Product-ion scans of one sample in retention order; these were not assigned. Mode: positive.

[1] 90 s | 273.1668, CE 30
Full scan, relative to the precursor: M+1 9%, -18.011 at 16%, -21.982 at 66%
53.4500=7
57.3466=6
66.2621=7
77.8352=7
85.9187=7
89.8199=9
91.5518=28
91.5571=10
95.7454=7
97.7278=8
112.1654=7
121.7850=8
123.6455=8
142.9424=7
273.1665=100

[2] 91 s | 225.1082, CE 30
80.9129=4
101.0089=26
119.0194=52
124.0246=12
137.0296=25
142.0350=100
160.0455=26
161.0658=30
167.0037=4
179.0767=28
184.0818=4

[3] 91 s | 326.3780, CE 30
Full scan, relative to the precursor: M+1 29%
79.9425=4
97.1231=5
269.9255=4
326.3775=100

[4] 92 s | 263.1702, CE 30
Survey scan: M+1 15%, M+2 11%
77.9670=8
103.1218=11
119.0193=88
137.0293=47
161.0660=100
179.0762=55
239.9067=10

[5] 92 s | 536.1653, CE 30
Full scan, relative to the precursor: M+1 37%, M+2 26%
54.0582=21
64.0303=28
74.8971=23
299.0612=100
317.1808=30

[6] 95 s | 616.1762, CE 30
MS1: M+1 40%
85.1021=7
102.9736=8
160.1613=8
179.1438=8
201.8196=8
236.9976=8
381.2574=9
528.8126=10
557.1644=39
616.1758=100

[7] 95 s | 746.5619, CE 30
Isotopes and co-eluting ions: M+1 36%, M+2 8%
89.0603=100
124.0610=40
241.7480=55
481.7034=51
666.1266=55

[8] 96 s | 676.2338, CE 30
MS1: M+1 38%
111.0682=4
173.8720=4
184.0741=4
375.3753=5
464.1125=4
557.1628=31
616.1759=100

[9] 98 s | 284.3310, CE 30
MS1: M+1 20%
50.3066=8
90.5543=9
91.5524=10
114.6077=9
115.5629=10
169.1998=10
196.3984=10
284.3305=100

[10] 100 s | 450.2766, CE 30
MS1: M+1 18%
66.9290=13
88.1126=100
89.9627=14
91.5544=17
94.6695=16
98.3893=14
112.5412=14
158.7426=18

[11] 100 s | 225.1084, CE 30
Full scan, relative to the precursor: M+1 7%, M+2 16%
76.9057=4
100.1120=4
101.0091=14
119.0193=54
124.0246=7
137.0297=22
142.0350=100
160.0457=27
161.0660=33
164.9088=4
168.0139=4
179.0766=20

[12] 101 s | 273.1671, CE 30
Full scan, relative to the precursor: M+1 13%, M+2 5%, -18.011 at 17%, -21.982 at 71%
69.9425=9
100.1379=9
151.1149=9
273.1657=100

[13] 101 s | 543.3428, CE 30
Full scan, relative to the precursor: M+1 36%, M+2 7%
59.0614=100
61.1161=14
91.5535=21
107.8137=16
108.5534=20
117.5458=17
121.4579=17
139.2886=20
146.4882=17
167.3616=24
210.6951=19
226.2981=20
247.0494=20

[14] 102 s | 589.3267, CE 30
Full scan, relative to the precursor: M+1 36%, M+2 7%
59.0614=100
64.0874=6
190.8058=7
517.2286=8

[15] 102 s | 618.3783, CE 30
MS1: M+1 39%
62.0699=4
66.0903=4
88.1128=100
233.9607=5
362.9581=5

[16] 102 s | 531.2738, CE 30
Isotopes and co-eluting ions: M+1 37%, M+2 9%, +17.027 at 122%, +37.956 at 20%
58.8870=6
76.0111=5
119.0858=100
133.0645=8
146.8682=6
257.0729=6
344.7492=7

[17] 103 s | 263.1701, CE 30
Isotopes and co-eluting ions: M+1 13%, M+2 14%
77.0872=9
100.9665=12
101.0090=19
119.0193=100
137.0295=24
161.0660=84
179.0765=66
215.8780=15
252.7461=12

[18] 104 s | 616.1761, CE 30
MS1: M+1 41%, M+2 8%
60.0183=9
80.9221=10
148.9042=11
510.9208=11
557.1658=59
616.1773=100

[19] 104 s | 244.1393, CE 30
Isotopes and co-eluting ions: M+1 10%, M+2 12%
78.1085=4
82.9988=3
101.0091=25
119.0193=100
124.0244=6
137.0294=28
142.0348=57
160.0449=23
161.0659=86
169.2069=4
179.0764=57

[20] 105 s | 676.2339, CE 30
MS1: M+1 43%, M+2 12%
184.0734=13
204.8642=4
251.2744=4
273.7809=4
487.9510=4
557.1651=36
616.0778=7
616.1758=100

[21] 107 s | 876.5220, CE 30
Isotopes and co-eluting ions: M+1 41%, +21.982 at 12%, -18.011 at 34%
67.2067=20
67.8554=25
91.5555=100
176.1199=26
331.3590=27
331.7947=25

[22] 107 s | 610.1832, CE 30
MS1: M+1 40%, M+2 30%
73.0478=47
81.8896=53
91.0577=65
239.0934=71
341.7128=69
355.0708=100
430.2243=65
430.8366=87

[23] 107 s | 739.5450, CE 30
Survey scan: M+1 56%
59.0614=100
131.0272=24
157.9863=19
221.8962=19
349.1478=23

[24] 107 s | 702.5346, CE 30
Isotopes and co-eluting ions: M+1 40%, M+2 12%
69.0482=47
72.0033=47
72.0942=51
73.0334=51
89.0604=61
133.0856=100
271.9740=75
504.4517=76
635.6743=60

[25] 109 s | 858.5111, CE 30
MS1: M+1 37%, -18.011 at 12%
138.0842=83
321.2037=78
440.2398=89
523.6511=91
793.2649=100

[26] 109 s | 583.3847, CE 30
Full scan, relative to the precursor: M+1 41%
102.1285=10
146.8288=10
188.2172=9
219.1742=100
436.0892=9
514.1511=9

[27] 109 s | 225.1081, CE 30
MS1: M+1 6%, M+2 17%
51.9929=5
101.0091=20
102.1273=7
119.0191=72
124.0246=10
125.9295=6
137.0294=34
142.0349=100
160.0453=34
161.0661=39
179.0759=29

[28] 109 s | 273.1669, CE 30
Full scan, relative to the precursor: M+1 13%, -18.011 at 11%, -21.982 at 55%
78.1014=5
91.5508=6
91.5556=12
119.7983=6
154.2139=6
162.7384=6
183.4527=5
273.1664=100

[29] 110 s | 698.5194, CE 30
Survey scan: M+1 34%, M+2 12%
121.0371=81
128.9942=78
227.0534=100
244.2227=71
425.8473=78

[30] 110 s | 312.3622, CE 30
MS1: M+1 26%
50.0194=11
165.1855=16
181.9353=15
186.1443=14
186.9697=15
312.3613=100

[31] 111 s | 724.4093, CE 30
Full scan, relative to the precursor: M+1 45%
88.1128=100
91.5553=2

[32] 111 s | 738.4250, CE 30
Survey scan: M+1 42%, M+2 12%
60.0818=4
102.1282=100

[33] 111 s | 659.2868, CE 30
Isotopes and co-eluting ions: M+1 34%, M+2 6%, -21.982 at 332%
89.0602=59
149.1406=26
149.1533=25
158.1708=26
260.0717=25
528.7499=30
634.8554=25
659.2850=100

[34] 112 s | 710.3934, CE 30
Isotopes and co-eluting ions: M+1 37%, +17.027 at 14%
74.0973=100
127.9772=3
164.8583=3
179.1673=4
215.2642=3
261.2566=4
455.0117=3

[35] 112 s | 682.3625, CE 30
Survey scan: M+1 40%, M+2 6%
56.9035=61
325.9405=79
551.0331=80
617.5002=95
637.3046=100

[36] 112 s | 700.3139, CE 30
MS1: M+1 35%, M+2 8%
67.9507=7
74.0862=7
90.0685=7
129.9955=8
150.8835=9
512.6523=9
517.7672=9
659.2872=100

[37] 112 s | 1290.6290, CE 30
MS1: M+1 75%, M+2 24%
322.0743=18
345.9809=18
581.2421=100
637.3004=69
833.6585=22

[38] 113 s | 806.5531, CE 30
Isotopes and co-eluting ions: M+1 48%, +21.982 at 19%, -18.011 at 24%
136.0821=9
184.0731=100
321.3759=11
414.6624=9
460.8589=10
485.1738=11
576.8807=14
581.6214=9
589.5535=10
775.2035=11

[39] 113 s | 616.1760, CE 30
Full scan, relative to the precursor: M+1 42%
203.9001=9
350.3566=12
557.1643=50
616.1760=100

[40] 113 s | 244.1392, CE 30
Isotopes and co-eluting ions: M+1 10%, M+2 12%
101.0090=26
119.0193=100
124.0247=5
137.0295=37
142.0351=71
160.0454=21
161.0659=89
179.0765=48
184.0818=7
203.1114=5

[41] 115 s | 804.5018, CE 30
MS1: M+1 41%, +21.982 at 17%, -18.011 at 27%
63.0938=48
112.9298=53
184.0732=100
515.4672=69

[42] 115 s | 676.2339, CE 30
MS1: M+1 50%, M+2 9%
164.8535=5
190.1416=4
244.2003=4
328.3250=5
375.7345=4
481.8358=5
557.1637=38
559.7772=5
616.1780=100

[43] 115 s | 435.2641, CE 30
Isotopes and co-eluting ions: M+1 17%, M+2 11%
59.0614=100
95.0963=19
172.1143=19
365.7194=20

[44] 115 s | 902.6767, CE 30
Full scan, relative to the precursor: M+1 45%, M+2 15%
89.0607=100
141.9797=56
186.1109=55
389.4226=61
839.3268=66

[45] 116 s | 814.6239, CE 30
87.0307=22
89.0602=88
133.0858=38
184.0733=100
185.1952=28
463.5331=28
489.1319=29
612.9360=29
647.9907=32

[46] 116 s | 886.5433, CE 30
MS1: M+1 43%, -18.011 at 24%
79.9992=79
359.6953=96
377.9459=93
412.1508=95
563.0671=100

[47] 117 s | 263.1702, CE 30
101.0090=12
119.0192=88
137.0291=19
161.0660=100
179.0767=53
224.7520=14

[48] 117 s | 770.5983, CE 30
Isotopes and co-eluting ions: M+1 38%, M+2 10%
89.0603=100
133.0862=59
177.1120=22
208.9660=24
217.2704=21
219.9160=20
237.8121=30
413.7502=23
541.4556=24
627.3251=24
703.2653=26
710.6417=26
724.9437=28

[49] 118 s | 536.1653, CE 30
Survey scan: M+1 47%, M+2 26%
73.0475=35
75.1045=34
88.1128=32
204.8876=38
222.2350=33
286.2464=38
299.0606=100
310.7598=40

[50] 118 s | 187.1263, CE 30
68.9915=16
83.0860=30
88.0224=100
104.9927=34
187.1263=67

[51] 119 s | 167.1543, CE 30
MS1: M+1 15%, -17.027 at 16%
149.0234=12
167.1544=100

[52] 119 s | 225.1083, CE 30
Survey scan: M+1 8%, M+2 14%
101.0090=11
102.1283=7
119.0191=54
124.0245=11
137.0297=29
142.0351=100
143.0560=6
160.0456=45
161.0658=31
168.0752=5
179.0766=30

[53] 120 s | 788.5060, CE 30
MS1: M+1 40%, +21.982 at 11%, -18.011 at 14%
104.0371=12
138.0963=12
139.9820=11
173.8457=12
184.0730=100
238.0490=12
292.3570=12
333.6611=17
333.8168=12
422.3924=13

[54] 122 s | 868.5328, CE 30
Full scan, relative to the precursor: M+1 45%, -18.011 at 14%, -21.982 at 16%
162.8834=99
382.1799=100
416.1063=100
545.0215=96

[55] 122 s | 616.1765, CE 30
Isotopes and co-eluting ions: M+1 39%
59.9008=9
89.0603=14
557.1656=50
616.1765=100

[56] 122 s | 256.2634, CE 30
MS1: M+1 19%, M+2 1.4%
55.9655=10
212.8942=12
225.8455=11
256.2630=100

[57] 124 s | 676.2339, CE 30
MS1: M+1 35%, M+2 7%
51.5541=5
52.1804=5
58.6527=5
61.4634=5
91.5525=11
95.4730=6
116.5852=6
120.0217=6
160.3252=8
258.4748=6
557.1619=31
616.1751=100

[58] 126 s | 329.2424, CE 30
53.7481=13
56.2812=13
56.3815=14
58.7773=14
91.5533=100
98.9849=86
168.0728=14
219.8233=15
234.3395=17
260.3800=18
271.6282=18

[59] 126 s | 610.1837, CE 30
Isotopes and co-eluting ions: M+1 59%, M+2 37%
91.0580=43
91.0770=29
222.1254=41
239.0939=53
255.3177=42
345.7295=42
346.3405=35
355.0696=100

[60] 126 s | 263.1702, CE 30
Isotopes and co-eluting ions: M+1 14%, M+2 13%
101.0090=18
119.0191=100
137.0293=27
143.0558=13
161.0661=80
170.7901=9
179.0763=63
208.0296=9
248.2569=10

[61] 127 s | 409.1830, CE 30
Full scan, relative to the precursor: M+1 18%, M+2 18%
57.0708=43
59.9911=20
116.0534=100
141.9884=20
172.1152=72
204.0873=31
274.0999=18
325.2325=20

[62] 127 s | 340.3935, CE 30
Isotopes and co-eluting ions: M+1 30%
76.9391=7
117.8371=8
278.7676=9
340.3935=100

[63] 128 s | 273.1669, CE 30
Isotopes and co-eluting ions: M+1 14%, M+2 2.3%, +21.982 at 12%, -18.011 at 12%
55.9006=5
107.9958=5
109.9334=6
153.8810=6
257.9032=6
273.1667=100

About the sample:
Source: Homo sapiens
Instrument: Thermo Q Exactive Orbitrap
Study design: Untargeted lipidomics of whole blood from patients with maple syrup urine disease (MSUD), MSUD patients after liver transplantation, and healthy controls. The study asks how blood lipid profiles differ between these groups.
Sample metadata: method: reversed-phase C18, positive mode; extract: methanol; material: whole blood; clinical group: MSUD after liver transplant; chromatography: Reversed phase; Phenomenex Kinetex C18 (30 x 2.1mm,1.7um)
Dataset: Untargeted lipidomics characterization of blood samples from patients with maple syrup urine disease (MSUD) in comparison to healthy controls
Accession: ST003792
